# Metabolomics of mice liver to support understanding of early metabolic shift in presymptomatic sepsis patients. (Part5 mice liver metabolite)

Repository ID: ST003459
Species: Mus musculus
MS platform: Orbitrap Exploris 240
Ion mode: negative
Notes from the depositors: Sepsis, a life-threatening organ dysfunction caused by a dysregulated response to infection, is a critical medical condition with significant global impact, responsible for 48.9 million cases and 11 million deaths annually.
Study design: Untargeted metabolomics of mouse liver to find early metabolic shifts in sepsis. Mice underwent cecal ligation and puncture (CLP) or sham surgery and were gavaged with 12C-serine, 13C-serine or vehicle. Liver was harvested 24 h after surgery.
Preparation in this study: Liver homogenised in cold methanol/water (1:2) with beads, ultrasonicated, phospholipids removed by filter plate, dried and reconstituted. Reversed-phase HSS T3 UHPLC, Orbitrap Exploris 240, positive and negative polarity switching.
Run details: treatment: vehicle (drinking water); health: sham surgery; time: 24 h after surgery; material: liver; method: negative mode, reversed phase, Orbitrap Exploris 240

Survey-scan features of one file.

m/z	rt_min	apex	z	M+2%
339.807	8.67	5.7e4	-	-
233.890	8.67	3.4e4	-	-
251.938	8.67	3.4e4	-	-
518.831	8.67	3.3e4	-	-
142.914	8.68	2.0e5	-	-
443.831	8.68	1.2e5	-	-
458.161	8.68	1.0e5	-	-
237.873	8.68	5.1e4	-	-
283.856	8.68	4.7e4	-	-
295.882	8.68	4.4e4	-	-
480.811	8.68	4.1e4	-	-
288.936	8.68	3.8e4	-	-
162.934	8.68	3.2e4	-	-
349.836	8.69	2.1e5	-	-
602.792	8.69	9.5e4	-	-
448.132	8.69	8.7e4	-	-
524.775	8.69	4.1e4	-	-
257.920	8.69	4.1e4	-	-
530.792	8.69	3.3e4	-	-
102.933	8.70	5.6e4	-	-
224.909	8.70	4.5e4	-	-
406.862	8.70	3.3e4	-	-
172.894	8.72	5.6e4	-	-
269.877	8.72	4.2e4	-	-
538.801	8.72	3.9e4	-	-
353.849	8.73	6.6e4	-	-
309.857	8.73	4.3e4	-	-
348.839	8.73	4.2e4	-	-
402.867	8.73	3.9e4	-	-
544.819	8.73	3.8e4	-	-
136.984	8.73	3.5e4	-	-
378.918	8.74	1.1e5	-	-
271.929	8.74	7.9e4	-	-
191.932	8.74	5.1e4	-	-
541.824	8.74	4.4e4	-	-
489.825	8.74	4.3e4	-	-
617.767	8.74	3.9e4	-	-
458.862	8.74	3.8e4	-	-
219.863	8.75	1.4e5	-	-
611.718	8.75	3.6e4	-	-
228.908	8.76	7.3e4	-	-
183.856	8.76	6.4e4	-	-
212.882	8.76	5.2e4	-	-
498.785	8.76	4.8e4	-	-
126.874	8.76	3.7e4	-	-
83.931	8.76	3.7e4	-	-
388.155	8.78	1.5e5	-	-
92.920	8.78	1.1e5	-	-
101.981	8.78	6.8e4	-	-
278.890	8.78	5.2e4	-	-
84.991	8.78	4.7e4	-	-
761.198	8.79	1.4e5	-	-
549.201	8.79	1.4e5	-	-
647.132	8.79	9.4e4	-	-
145.941	8.79	9.1e4	-	-
300.920	8.79	8.8e4	-	-
217.952	8.79	7.9e4	-	-
544.204	8.79	7.5e4	-	-
572.147	8.79	5.7e4	-	-
396.146	8.79	5.6e4	-	-
353.200	8.79	5.1e4	-	-
574.225	8.79	4.9e4	-	-
297.925	8.79	4.7e4	-	-
187.098	8.79	4.2e4	-	-
152.978	8.79	4.2e4	-	-
186.114	8.79	4.0e4	-	-
126.905	8.79	3.5e4	-	-
146.942	8.79	3.4e4	-	-
527.276	8.80	2.1e5	1	-
725.148	8.80	2.0e5	1	32
403.953	8.80	2.0e5	1	-
501.202	8.80	1.9e5	-	-
496.284	8.80	1.8e5	-	-
543.257	8.80	1.6e5	-	-
598.239	8.80	1.6e5	-	-
620.223	8.80	1.6e5	1	-
539.173	8.80	1.5e5	-	-
560.182	8.80	1.3e5	-	-
737.497	8.80	1.3e5	-	-
565.239	8.80	1.3e5	-	-
203.087	8.80	1.2e5	-	-
647.206	8.80	1.1e5	-	-
110.976	8.80	1.1e5	-	-
611.155	8.80	1.0e5	-	-
509.236	8.80	9.0e4	-	-
555.197	8.80	8.5e4	1	109
687.194	8.80	8.3e4	-	-
570.210	8.80	7.4e4	-	-
203.074	8.80	6.6e4	-	-
705.167	8.80	6.5e4	-	-
755.181	8.80	6.5e4	-	-
524.209	8.80	6.3e4	-	-
562.181	8.80	6.1e4	-	-
442.166	8.80	5.8e4	-	-
141.936	8.80	4.4e4	-	-
563.256	8.80	4.2e4	-	-
344.864	8.80	4.0e4	-	-
614.187	8.80	3.9e4	-	-
593.274	8.80	3.9e4	-	-
609.251	8.81	2.1e5	-	-
703.166	8.81	1.5e5	-	-
265.148	8.81	1.3e5	-	-
715.200	8.81	1.2e5	1	-
677.238	8.81	1.1e5	-	-
157.931	8.81	1.0e5	-	-
390.906	8.81	9.9e4	-	-
569.306	8.81	9.2e4	-	-
494.229	8.81	8.3e4	-	-
655.166	8.81	7.7e4	-	-
839.139	8.81	7.7e4	-	-
554.196	8.81	6.5e4	-	-
495.267	8.81	6.4e4	-	-
935.512	8.81	6.3e4	-	-
501.276	8.81	5.8e4	-	-
537.251	8.81	5.8e4	-	-
551.197	8.81	5.0e4	-	-
444.879	8.81	4.8e4	-	-
764.132	8.81	4.3e4	-	-
130.984	8.81	4.0e4	-	-
248.922	8.81	3.9e4	-	-
159.887	8.81	3.6e4	-	-
624.216	8.82	1.7e5	-	-
455.188	8.82	1.6e5	-	-
559.176	8.82	1.6e5	-	-
469.264	8.82	1.3e5	-	-
692.204	8.82	1.2e5	-	-
615.194	8.82	1.1e5	-	-
793.135	8.82	1.1e5	-	-
683.255	8.82	7.3e4	-	-
186.934	8.82	6.7e4	-	-
574.145	8.82	6.3e4	-	-
293.178	8.82	5.7e4	-	-
323.169	8.82	4.4e4	-	-
147.939	8.82	3.7e4	-	-
709.177	8.82	3.5e4	-	-
569.206	8.84	2.0e5	-	-
445.150	8.84	1.1e5	-	-
393.250	8.84	9.6e4	-	-
229.937	8.84	9.6e4	-	-
542.246	8.84	7.1e4	-	-
649.130	8.84	5.0e4	-	-
131.944	8.84	4.1e4	-	-
446.162	8.85	1.8e5	-	-
436.132	8.85	1.6e5	-	-
377.162	8.85	1.6e5	-	-
255.929	8.85	1.3e5	-	-
394.152	8.85	1.2e5	-	-
175.942	8.85	4.1e4	-	-
115.921	8.86	1.8e5	-	-
472.109	8.86	7.6e4	-	-
171.947	8.86	3.7e4	-	-
158.939	8.87	5.5e4	-	-
314.848	8.87	3.7e4	-	-
617.768	8.87	3.6e4	-	-
200.859	8.88	1.2e5	-	-
132.923	8.88	9.4e4	-	-
83.931	8.88	3.6e4	-	-
394.818	8.88	3.5e4	-	-
527.808	8.89	1.1e5	-	-
515.824	8.89	9.7e4	-	-
500.784	8.89	6.2e4	-	-
654.805	8.89	4.5e4	-	-
176.949	8.89	3.8e4	-	-
556.720	8.89	3.7e4	-	-
184.890	8.89	3.4e4	-	-
597.789	8.89	3.3e4	-	-
544.818	8.90	4.3e4	-	-
191.860	8.91	5.8e4	-	-
193.857	8.91	4.8e4	-	-
541.824	8.92	4.5e4	-	-
87.925	8.92	4.3e4	-	-
309.857	8.92	3.9e4	-	-
162.934	8.92	3.5e4	-	-
100.953	8.92	3.4e4	-	-
544.997	8.93	1.2e5	1	-
219.951	8.93	1.0e5	-	-
530.024	8.93	8.6e4	-	-
600.007	8.93	5.3e4	-	-
624.755	8.93	4.1e4	-	-
171.879	8.93	3.8e4	-	-
657.716	8.93	3.8e4	-	-
673.742	8.93	3.7e4	-	-
690.695	8.93	3.5e4	-	-
75.009	8.93	3.4e4	-	-
756.739	8.93	3.4e4	-	-
384.874	8.93	3.3e4	-	-
447.144	8.95	1.2e5	-	-
396.146	8.95	1.1e5	-	-
223.901	8.95	1.0e5	-	-
457.099	8.95	9.6e4	-	-
661.062	8.95	7.9e4	-	-
515.131	8.95	5.3e4	-	-
205.883	8.95	4.7e4	-	-
106.944	8.95	4.6e4	-	-
269.877	8.95	4.5e4	-	-
262.858	8.95	3.8e4	-	-
221.842	8.95	3.5e4	-	-
89.941	8.95	3.4e4	-	-
171.886	8.95	3.3e4	-	-
212.921	8.96	4.0e4	-	-
